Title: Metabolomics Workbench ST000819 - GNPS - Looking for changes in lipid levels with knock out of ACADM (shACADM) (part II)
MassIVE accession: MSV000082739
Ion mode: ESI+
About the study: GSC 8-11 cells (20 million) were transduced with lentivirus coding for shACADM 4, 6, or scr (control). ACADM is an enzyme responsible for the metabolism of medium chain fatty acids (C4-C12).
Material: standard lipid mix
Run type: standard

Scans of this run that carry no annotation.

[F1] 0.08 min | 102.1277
strong (>30%): 60.0456 102.1249
medium (5-30%): 58.0664 60.0817 74.0950

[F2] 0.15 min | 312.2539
strong (>30%): 277.2144 295.2240
medium (5-30%): 109.0671 167.1410 183.1016 312.2496
weak (<5%): 119.0872 137.0607 241.1993

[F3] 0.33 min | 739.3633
strong (>30%): 155.0649 173.0740 217.0986 389.1663 433.1920 649.2808 693.3098 730.8148
medium (5-30%): 208.0949 261.1234 316.1399 327.1314 345.1398 424.1911 434.1952 477.2135 532.2325 549.7491 561.2369 587.2490 605.2617 635.7825 650.2919 657.7977 666.7988 721.8191 722.2879 733.6535

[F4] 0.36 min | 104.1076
strong (>30%): 60.0814 104.1047
medium (5-30%): 58.0661
weak (<5%): 59.0739

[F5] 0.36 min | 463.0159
strong (>30%): 135.0027 299.0086 463.0117
medium (5-30%): 186.9946 217.0054 217.0800 268.9993 381.0162 381.0801

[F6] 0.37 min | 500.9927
strong (>30%): 186.9951 254.9813 268.9965 418.9867 500.9902
medium (5-30%): 104.9935 172.9793 350.9967 433.0056
weak (<5%): 336.9878 337.0628

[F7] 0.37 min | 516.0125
strong (>30%): 268.9969 270.0008 434.0060 516.0096
medium (5-30%): 104.9926 186.9956 187.9987 350.9991 352.0023 433.0041 499.2142
weak (<5%): 475.1883

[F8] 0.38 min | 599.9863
strong (>30%): 186.9961 262.9783 268.9996 433.0047 435.9738 515.0098 517.9761
medium (5-30%): 104.9938 128.9536 135.0077 163.0512 244.9521 271.9709 292.9616 299.0046 344.9733 344.9890 350.9949 353.9768 432.9915 435.9409 436.0161 517.9885 518.0833 530.2150 538.9474 539.9489 539.9770

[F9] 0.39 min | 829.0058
strong (>30%): 173.0773 269.0015 367.1339 418.9905 433.1987 433.2281 553.0709 582.9914 638.7759 644.8079 646.8829 665.0364 679.0201 706.9478 708.8235 708.9062 750.8881 751.0003 769.0085 809.2663
medium (5-30%): 217.1041 434.1981 514.9877 671.9569 724.9843 746.8154 768.8763 768.9311

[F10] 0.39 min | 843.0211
strong (>30%): 433.0062 515.0040 843.0174
medium (5-30%): 268.9934 351.0070 433.2067 597.0007 679.0093 761.0048 764.9011 782.9086 782.9600 834.3542 838.6466 840.1637
weak (<5%): 545.0246 596.9232 662.8814 704.8797 808.2236 837.3514

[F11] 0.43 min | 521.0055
strong (>30%): 521.0071
medium (5-30%): 132.0577 449.9729
weak (<5%): 203.0934 301.0735 316.9150 339.9991 396.9066 411.0436 475.9767

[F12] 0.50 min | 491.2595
strong (>30%): 409.1612 491.2569
medium (5-30%): 431.1431
